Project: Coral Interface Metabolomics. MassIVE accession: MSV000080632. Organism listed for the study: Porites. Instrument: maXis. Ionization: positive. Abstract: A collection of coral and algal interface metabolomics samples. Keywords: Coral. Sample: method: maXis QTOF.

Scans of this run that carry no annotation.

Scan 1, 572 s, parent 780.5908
Tall (>30%) | 184.066 / 196.068
Medium (5-30%) | 87.032 / 95.964 / 107.954 / 374.732 / 428.704 / 432.699 / 434.680 / 780.588

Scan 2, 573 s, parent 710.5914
Tall (>30%) | 474.375 / 710.588
Medium (5-30%) | 98.908 / 133.073 / 147.011 / 236.142 / 454.356 / 472.359 / 473.369 / 476.391

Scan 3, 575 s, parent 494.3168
Tall (>30%) | 253.036 / 309.100 / 365.165
Medium (5-30%) | 148.104 / 177.029 / 254.042 / 268.295 / 310.103 / 327.108 / 421.226

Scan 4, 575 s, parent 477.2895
Tall (>30%) | 147.112 / 184.882 / 228.222 / 253.035 / 253.073 / 256.256 / 257.260 / 309.109 / 327.117 / 357.696

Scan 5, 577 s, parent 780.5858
Tall (>30%) | 184.065
Medium (5-30%) | 86.083 / 171.068 / 186.069 / 254.816 / 310.672 / 356.134 / 428.686 / 432.691 / 490.652

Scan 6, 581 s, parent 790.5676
Tall (>30%) | 184.066
Medium (5-30%) | 117.086 / 185.065 / 204.030 / 311.260 / 338.040 / 482.382 / 672.944 / 731.495 / 790.579

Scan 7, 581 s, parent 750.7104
Tall (>30%) | 316.772 / 342.781 / 372.735 / 374.728 / 428.701 / 430.695 / 432.691 / 485.706
Medium (5-30%) | 427.732 / 488.659

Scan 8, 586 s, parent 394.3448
Tall (>30%) | 134.085 / 394.345
Medium (5-30%) | 106.051 / 120.975 / 135.088 / 175.103 / 242.098 / 293.127 / 322.248 / 323.256

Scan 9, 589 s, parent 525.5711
Tall (>30%) | 480.515 / 481.514
Medium (5-30%) | 130.089 / 232.050 / 305.126 / 337.100 / 341.257 / 342.272 / 522.598 / 523.599

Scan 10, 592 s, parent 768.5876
Tall (>30%) | 184.066
Medium (5-30%) | 185.065 / 310.237 / 314.774 / 446.663 / 488.653 / 608.559 / 610.559 / 625.523 / 768.586

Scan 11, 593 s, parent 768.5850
Tall (>30%) | 184.065
Medium (5-30%) | 312.770 / 314.781 / 372.737 / 432.687 / 448.673 / 548.615 / 604.569 / 606.561 / 768.578

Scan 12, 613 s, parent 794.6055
Tall (>30%) | 184.066
Medium (5-30%) | 104.095 / 185.067 / 235.066 / 372.735 / 430.690 / 550.603 / 563.461 / 736.593 / 794.610

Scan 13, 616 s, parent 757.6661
Tall (>30%) | 488.660 / 490.652 / 546.619
Medium (5-30%) | 374.729 / 376.730 / 383.752 / 430.700 / 432.695 / 487.702 / 544.619

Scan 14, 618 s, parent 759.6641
Tall (>30%) | 430.693 / 488.653 / 490.651 / 494.650 / 548.607
Medium (5-30%) | 256.820 / 432.698 / 434.690 / 545.660 / 546.614

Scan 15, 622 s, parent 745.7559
Tall (>30%) | 367.776 / 369.774 / 372.734 / 374.731 / 422.781 / 423.744 / 425.736 / 427.736 / 428.694 / 478.748

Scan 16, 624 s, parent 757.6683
Tall (>30%) | 254.817 / 256.815 / 374.732 / 432.690 / 434.689 / 488.654 / 490.650 / 492.656
Medium (5-30%) | 430.692 / 546.613

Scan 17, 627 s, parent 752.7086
Tall (>30%) | 372.736 / 374.730 / 376.730 / 428.698 / 430.695 / 432.691 / 486.658 / 488.653
Medium (5-30%) | 369.779 / 434.689

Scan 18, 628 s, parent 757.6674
Tall (>30%) | 254.818 / 256.814 / 372.735 / 430.691 / 432.697 / 436.687 / 486.659 / 488.653 / 492.652 / 544.608

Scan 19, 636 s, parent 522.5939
Tall (>30%) | 522.594
Medium (5-30%) | 80.933 / 165.017 / 192.140 / 195.142 / 233.020 / 270.233 / 270.315 / 313.309 / 463.226

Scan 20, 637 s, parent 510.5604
Tall (>30%) | 510.559
Medium (5-30%) | 124.074 / 196.857 / 201.018 / 210.880 / 254.278 / 258.282 / 282.310 / 492.552 / 493.551

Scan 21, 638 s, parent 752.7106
Tall (>30%) | 372.741 / 374.730 / 428.700 / 429.735 / 430.697 / 432.692 / 434.685 / 483.705 / 485.708 / 488.653

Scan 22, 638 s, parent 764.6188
Tall (>30%) | 256.816 / 430.695 / 432.695 / 488.655 / 490.652 / 548.610 / 552.604
Medium (5-30%) | 314.775 / 376.731 / 474.371

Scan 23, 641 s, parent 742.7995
Tall (>30%) | 314.776 / 365.782 / 367.781 / 369.779 / 372.739 / 425.741
Medium (5-30%) | 316.776 / 366.829 / 420.789 / 422.779

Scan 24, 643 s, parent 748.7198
Tall (>30%) | 369.774 / 372.735 / 374.734 / 424.777 / 425.739 / 427.740 / 428.698 / 429.732 / 430.693 / 432.690

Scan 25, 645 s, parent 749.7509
Tall (>30%) | 314.771 / 370.737 / 372.735 / 374.730 / 376.730 / 425.739 / 427.736 / 428.699 / 430.692 / 432.693

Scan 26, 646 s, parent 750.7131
Tall (>30%) | 372.735 / 374.733 / 427.736 / 428.698 / 430.695 / 432.697 / 486.656
Medium (5-30%) | 254.815 / 429.733 / 488.651

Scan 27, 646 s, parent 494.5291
Tall (>30%) | 494.529
Medium (5-30%) | 103.994 / 123.031 / 161.054 / 242.241 / 247.204 / 256.839 / 268.299 / 313.326 / 437.092

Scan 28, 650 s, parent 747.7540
Tall (>30%) | 256.811 / 314.775 / 369.779 / 370.738 / 372.734 / 374.731 / 427.734 / 428.693 / 430.693 / 432.686

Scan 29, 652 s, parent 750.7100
Tall (>30%) | 372.734 / 376.728 / 427.741 / 430.693 / 432.694 / 434.685 / 486.655
Medium (5-30%) | 374.733 / 485.691 / 488.654

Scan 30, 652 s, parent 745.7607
Tall (>30%) | 367.780 / 369.774 / 370.741 / 371.774 / 372.734 / 374.732 / 425.741 / 427.737 / 428.696 / 430.699

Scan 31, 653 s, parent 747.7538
Tall (>30%) | 369.776 / 370.737 / 372.738 / 374.733 / 376.732 / 425.738 / 427.740 / 428.697 / 430.697 / 432.687

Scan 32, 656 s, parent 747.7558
Tall (>30%) | 370.739 / 372.735 / 374.732 / 423.740 / 425.737 / 428.698 / 430.698 / 478.743 / 483.698
Medium (5-30%) | 424.775

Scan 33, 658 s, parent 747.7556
Tall (>30%) | 369.774 / 371.774 / 372.733 / 374.732 / 425.740 / 427.737 / 428.701 / 430.694 / 432.691 / 480.738

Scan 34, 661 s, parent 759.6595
Tall (>30%) | 256.816 / 374.726 / 430.695 / 432.690 / 434.691 / 488.654 / 490.652 / 546.612 / 548.609
Medium (5-30%) | 260.807

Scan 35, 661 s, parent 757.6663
Tall (>30%) | 254.820 / 256.814 / 430.699 / 432.692 / 434.687 / 488.653 / 490.652 / 546.616
Medium (5-30%) | 372.734 / 548.614

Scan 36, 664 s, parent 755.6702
Tall (>30%) | 372.731 / 374.732 / 430.698 / 432.693 / 434.691 / 486.658 / 488.656 / 490.654 / 546.614
Medium (5-30%) | 487.690

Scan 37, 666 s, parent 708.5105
Tall (>30%) | 495.267 / 551.330 / 607.388 / 608.390 / 663.457 / 664.455
Medium (5-30%) | 312.778 / 496.265 / 552.335 / 664.526

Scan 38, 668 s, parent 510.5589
Tall (>30%) | 510.560
Medium (5-30%) | 111.106 / 122.969 / 231.054 / 254.279 / 258.278 / 286.306 / 364.143 / 492.546 / 493.538

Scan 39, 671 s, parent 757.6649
Tall (>30%) | 370.738 / 428.696 / 430.696 / 432.695 / 434.689 / 488.656 / 490.652 / 492.652 / 546.612 / 548.611

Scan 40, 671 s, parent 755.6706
Tall (>30%) | 430.691 / 432.688 / 434.690 / 486.656 / 488.656 / 490.652
Medium (5-30%) | 254.819 / 256.811 / 374.730 / 546.617

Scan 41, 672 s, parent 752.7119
Tall (>30%) | 372.736 / 374.732 / 430.696 / 432.691 / 434.688 / 486.657 / 488.653
Medium (5-30%) | 254.817 / 428.699 / 485.695

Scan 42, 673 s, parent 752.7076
Tall (>30%) | 372.733 / 374.728 / 376.730 / 430.695 / 432.690 / 434.688 / 488.656 / 490.654
Medium (5-30%) | 483.695 / 485.695

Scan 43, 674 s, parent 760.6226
Tall (>30%) | 256.817 / 370.739 / 430.696 / 432.689 / 490.655 / 546.615 / 548.611
Medium (5-30%) | 258.810 / 428.695 / 550.615

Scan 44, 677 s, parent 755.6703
Tall (>30%) | 372.731 / 374.733 / 430.693 / 432.691 / 434.688 / 486.656 / 488.652 / 544.612 / 546.625
Medium (5-30%) | 256.819

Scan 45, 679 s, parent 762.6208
Tall (>30%) | 254.819 / 256.814 / 314.780 / 430.695 / 432.690 / 488.650 / 546.614 / 548.606 / 550.607 / 604.565

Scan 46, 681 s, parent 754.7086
Tall (>30%) | 428.701 / 430.694 / 432.690 / 434.687 / 490.653
Medium (5-30%) | 370.734 / 372.733 / 436.687 / 485.693 / 488.654

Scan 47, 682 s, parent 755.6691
Tall (>30%) | 430.697 / 432.692 / 434.688 / 486.657 / 488.657 / 490.653
Medium (5-30%) | 372.737 / 374.731 / 436.686 / 487.690

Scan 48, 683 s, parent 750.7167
Tall (>30%) | 254.815 / 374.734 / 376.731 / 427.738 / 428.700 / 429.734 / 430.697 / 432.694 / 488.652 / 490.657

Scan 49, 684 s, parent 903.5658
Tall (>30%) | 625.267 / 903.568
Medium (5-30%) | 312.779 / 538.260 / 565.243 / 566.243 / 607.294 / 626.260 / 885.560 / 886.552

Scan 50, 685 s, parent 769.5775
Tall (>30%) | 256.814 / 312.781 / 374.736 / 430.694 / 432.699 / 434.698 / 488.659 / 490.654 / 546.617 / 550.609

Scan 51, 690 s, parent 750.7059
Tall (>30%) | 256.813 / 374.732 / 376.729 / 430.691 / 432.691 / 434.688
Medium (5-30%) | 427.737 / 428.696 / 483.701 / 488.651

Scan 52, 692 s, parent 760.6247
Tall (>30%) | 376.726 / 432.692 / 488.655 / 490.650 / 492.650 / 546.614 / 548.608 / 550.611
Medium (5-30%) | 386.711 / 434.688

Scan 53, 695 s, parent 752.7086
Tall (>30%) | 372.737 / 430.696 / 432.694 / 434.691 / 485.692 / 486.655 / 488.653
Medium (5-30%) | 198.859 / 429.732 / 482.736

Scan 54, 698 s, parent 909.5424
Tall (>30%) | 631.247 / 909.543
Medium (5-30%) | 490.653 / 537.228 / 548.620 / 555.243 / 587.258 / 613.238 / 632.249 / 633.253

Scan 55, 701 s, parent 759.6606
Tall (>30%) | 254.816 / 256.812 / 374.732 / 428.695 / 430.694 / 432.693 / 434.691 / 546.611 / 548.607 / 550.603

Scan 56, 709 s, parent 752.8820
Tall (>30%) | 372.818 / 374.813 / 428.798 / 430.794 / 432.789 / 486.764 / 488.765 / 490.758
Medium (5-30%) | 483.809 / 487.805

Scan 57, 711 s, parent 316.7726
Tall (>30%) | 80.932 / 82.927 / 133.919 / 138.894 / 172.078 / 213.106 / 214.098 / 244.293 / 256.113 / 278.143

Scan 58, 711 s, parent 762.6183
Tall (>30%) | 490.651 / 546.611 / 547.649 / 548.608 / 550.605 / 604.569
Medium (5-30%) | 552.604 / 600.646 / 602.572 / 606.573

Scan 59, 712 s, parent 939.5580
Tall (>30%) | 629.235 / 661.263 / 939.561
Medium (5-30%) | 146.058 / 258.826 / 270.789 / 573.245 / 574.243 / 662.264 / 746.613

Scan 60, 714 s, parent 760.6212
Tall (>30%) | 256.815 / 370.745 / 430.694 / 432.689 / 436.687 / 488.655 / 544.613 / 546.613 / 548.605 / 550.610

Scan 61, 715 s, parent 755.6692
Tall (>30%) | 372.736 / 428.696 / 430.699 / 432.694 / 434.687 / 488.654 / 490.651 / 492.653
Medium (5-30%) | 254.816 / 370.742

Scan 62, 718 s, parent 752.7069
Tall (>30%) | 374.730 / 430.695 / 432.690 / 486.652 / 488.652
Medium (5-30%) | 196.855 / 254.817 / 316.775 / 370.734 / 428.698

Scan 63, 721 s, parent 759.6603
Tall (>30%) | 254.820 / 430.694 / 432.690 / 434.691 / 490.652 / 544.618 / 546.612 / 548.611
Medium (5-30%) | 428.697 / 486.666

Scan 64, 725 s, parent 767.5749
Tall (>30%) | 254.822 / 372.733 / 428.690 / 430.698 / 488.658 / 492.664 / 550.609 / 554.597 / 604.578 / 608.564

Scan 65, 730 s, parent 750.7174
Tall (>30%) | 254.818 / 372.739 / 374.732 / 430.697 / 432.692
Medium (5-30%) | 256.816 / 428.695 / 429.734 / 434.687 / 480.747

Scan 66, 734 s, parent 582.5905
Tall (>30%) | 282.274 / 299.298
Medium (5-30%) | 147.004 / 151.137 / 173.012 / 281.289 / 283.276 / 300.305 / 310.310 / 579.486

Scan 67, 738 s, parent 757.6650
Tall (>30%) | 254.820 / 256.820 / 430.694 / 432.692 / 434.690 / 488.653 / 490.653 / 546.615 / 548.611
Medium (5-30%) | 486.659

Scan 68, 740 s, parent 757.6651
Tall (>30%) | 430.696 / 434.692 / 488.654 / 490.653 / 546.620 / 548.613
Medium (5-30%) | 196.861 / 256.812 / 486.660 / 487.687

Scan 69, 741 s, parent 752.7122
Tall (>30%) | 372.733 / 428.699 / 430.695 / 432.691 / 486.655 / 488.655 / 490.653
Medium (5-30%) | 256.819 / 429.732 / 434.692

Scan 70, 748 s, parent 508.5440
Tall (>30%) | 508.542
Medium (5-30%) | 95.072 / 152.159 / 195.086 / 274.110 / 275.069 / 284.298 / 337.100 / 389.187 / 444.270

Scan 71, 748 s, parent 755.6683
Tall (>30%) | 256.816 / 430.698 / 432.691 / 434.691 / 486.660 / 488.654 / 490.650 / 544.616
Medium (5-30%) | 254.819 / 485.698

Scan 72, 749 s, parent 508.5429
Tall (>30%) | 508.541
Medium (5-30%) | 148.006 / 182.109 / 233.020 / 256.255 / 257.262 / 284.289 / 285.291 / 337.170 / 371.934

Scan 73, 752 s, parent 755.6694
Tall (>30%) | 254.821 / 256.813 / 430.699 / 432.690 / 434.685 / 486.654 / 488.654
Medium (5-30%) | 314.777 / 374.734 / 492.652

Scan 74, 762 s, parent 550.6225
Tall (>30%) | 256.259 / 508.540
Medium (5-30%) | 82.932 / 138.896 / 147.004 / 174.092 / 320.037 / 376.221 / 508.621 / 514.191

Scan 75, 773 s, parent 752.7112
Tall (>30%) | 256.816 / 430.697 / 432.690 / 488.651
Medium (5-30%) | 198.853 / 370.737 / 428.699 / 434.687 / 486.657 / 490.652

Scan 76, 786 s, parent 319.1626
Tall (>30%) | 213.106 / 319.161
Medium (5-30%) | 214.107 / 236.097 / 237.104 / 238.103 / 250.097 / 278.134 / 279.139 / 280.141
